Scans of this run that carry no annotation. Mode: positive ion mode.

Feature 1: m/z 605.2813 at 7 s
#mz	abundance %
155.0700	100.0
217.1101	37.5
173.0828	34.4
111.0451	9.7
95.9192	6.5
545.3386	6.0
173.0703	5.8
96.8861	5.3
98.0746	5.2
78.8764	4.5

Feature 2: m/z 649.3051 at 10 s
#mz	abundance %
155.0701	100.0
217.1096	26.4
173.0822	11.1
156.0746	9.7
242.9833	6.5
104.9862	6.0
111.0447	5.2

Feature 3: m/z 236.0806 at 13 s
#mz	abundance %
213.9224	100.0
236.0800	24.8
155.0703	24.3
169.9327	23.4
201.9224	21.1
183.9119	17.8
203.9381	17.5
231.9328	15.9
173.0805	11.9
163.0279	9.0
214.0855	8.6
219.9332	8.5
111.0455	7.0
217.1099	6.6

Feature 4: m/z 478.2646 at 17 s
#mz	abundance %
359.0048	100.0
214.9624	30.5
296.0658	24.3
196.8782	22.8
104.1084	15.9
377.0223	15.7
419.0334	12.4
122.9261	11.6
155.0723	10.7
212.8535	8.5
298.9872	5.7
360.0148	5.6
316.9980	5.5
236.9940	5.2

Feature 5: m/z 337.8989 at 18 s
#mz	abundance %
212.8517	100.0
196.8778	81.4
112.8959	43.5
201.9335	43.3
239.9198	17.1
180.9036	16.1
156.8853	16.0
320.8076	15.8
217.9377	9.9
174.8957	9.6
218.8596	9.6
201.9669	8.1
236.8705	7.7
203.9342	7.1

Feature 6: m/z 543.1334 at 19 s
#mz	abundance %
543.1316	100.0
112.8959	42.5
212.8518	39.4
114.8932	20.0
196.8779	18.1
201.9336	16.9
214.8503	8.1
201.9669	7.4
352.7561	5.0
222.9887	4.6
336.7825	4.4
239.9201	4.0
255.8976	4.0
166.9505	4.0

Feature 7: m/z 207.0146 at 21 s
#mz	abundance %
132.1019	100.0
207.0140	68.7
76.0763	50.5
122.9246	46.2
96.9222	20.2
146.9816	14.3
117.1104	10.0
202.9803	9.5
184.9693	8.9
156.9748	8.2
124.9228	7.7
165.9665	7.5
150.9768	6.9
116.1074	6.6

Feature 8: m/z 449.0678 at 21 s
#mz	abundance %
212.8519	100.0
283.0188	95.9
196.8779	77.6
112.8959	71.2
381.0790	56.1
365.1049	46.0
162.9767	39.3
166.9506	29.6
114.8932	29.0
320.8077	22.8
214.8502	19.4
338.8185	17.8
120.9664	15.6
180.9041	15.4

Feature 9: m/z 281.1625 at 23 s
#mz	abundance %
245.1856	100.0
114.0915	46.2
150.0773	23.0
158.1174	14.3
246.1890	12.7
112.8959	11.5
207.0139	4.7
114.8931	4.5
195.0030	3.5
115.0949	3.2

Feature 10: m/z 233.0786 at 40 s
#mz	abundance %
233.0819	100.0
85.0289	99.4
173.0808	38.5
211.9407	26.0
193.9301	23.6
210.9478	20.8
217.1069	17.5
172.9523	15.7
188.9246	13.2
155.0703	12.4
111.0443	12.0
86.0322	9.4
171.0653	9.0
190.9655	7.6

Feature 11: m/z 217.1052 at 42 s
#mz	abundance %
217.1047	100.0
155.0701	19.1
173.0807	15.5
111.0443	10.2
129.0546	4.0
83.0497	3.1
101.0600	2.7
85.0289	2.6
156.0735	1.7
89.0602	1.7
172.9525	1.7
199.0961	1.6
174.0843	1.6
194.9433	1.0

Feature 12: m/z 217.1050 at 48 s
#mz	abundance %
217.1047	100.0
155.0701	18.6
173.0807	14.9
111.0443	10.1
129.0546	3.9
83.0497	2.7
101.0600	2.4
194.9433	2.3
156.0737	2.1
199.0963	1.8
89.0602	1.4
174.0841	1.4
172.9522	1.2
200.0432	0.9

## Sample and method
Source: Homo sapiens
Instrument: Q Exactive
Preparation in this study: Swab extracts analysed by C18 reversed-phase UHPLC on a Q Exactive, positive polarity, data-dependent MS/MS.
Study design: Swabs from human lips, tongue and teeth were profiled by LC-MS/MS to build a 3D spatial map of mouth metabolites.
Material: mouth swab
Method: C18 RP-UHPLC, Q Exactive, positive mode
Title: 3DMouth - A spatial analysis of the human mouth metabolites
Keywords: Human, Swab, Mouth, Teeth
MassIVE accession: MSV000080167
